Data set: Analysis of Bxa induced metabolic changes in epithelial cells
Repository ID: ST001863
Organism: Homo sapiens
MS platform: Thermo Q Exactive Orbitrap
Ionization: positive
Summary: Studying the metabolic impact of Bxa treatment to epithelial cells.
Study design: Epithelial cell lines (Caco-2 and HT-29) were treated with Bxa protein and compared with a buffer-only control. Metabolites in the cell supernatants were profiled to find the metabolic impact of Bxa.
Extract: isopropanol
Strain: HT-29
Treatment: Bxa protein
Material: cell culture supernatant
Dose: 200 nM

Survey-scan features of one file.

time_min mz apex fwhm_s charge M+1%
7.06 399.251 2.6e4 18 1 31
7.06 363.127 2.3e4 4 1 15
7.06 111.055 2.2e4 3 - -
7.07 454.111 1.1e5 3 1 19
7.07 379.122 2.6e4 6 - -
7.07 476.093 2.4e4 3 1 22
7.07 533.105 2.2e4 2 1 19
7.07 312.041 1.9e5 6 - -
7.07 465.118 5.1e4 6 - -
7.07 177.069 3.6e4 6 - -
7.07 618.194 2.4e4 6 - -
7.08 244.053 7.1e4 6 1 8
7.08 469.185 2.0e4 4 - -
7.09 367.122 6.4e4 3 1 13
7.10 133.099 4.0e4 5 - -
7.10 205.068 2.3e4 5 - -
7.10 203.053 2.2e4 6 - -
7.10 154.084 2.1e4 3 - -
7.10 329.143 1.5e5 5 1 13
7.10 397.130 6.2e4 5 1 13
7.10 482.219 3.3e4 3 1 15
7.11 799.669 1.2e5 5 - -
7.11 550.207 4.3e4 5 1 18
7.12 194.022 6.9e4 1 - -
7.12 761.650 2.1e4 6 1 61
7.12 797.653 2.0e4 5 1 64
7.13 104.053 6.9e4 1 - -
7.14 198.185 2.0e5 9 - -
7.14 192.159 2.7e4 4 - -
7.14 773.653 6.0e4 4 1 48
7.14 783.637 4.0e4 3 1 50
7.14 483.074 3.5e4 2 - -
7.14 568.163 2.3e4 2 - -
7.15 196.170 1.6e5 9 - -
7.15 302.197 2.0e4 4 1 19
7.15 168.096 3.7e4 1 - -
7.15 134.060 2.9e4 4 - -
7.15 197.103 2.2e4 4 - -
7.16 74.096 1.5e5 4 1 4
7.17 102.055 7.9e4 4 - -
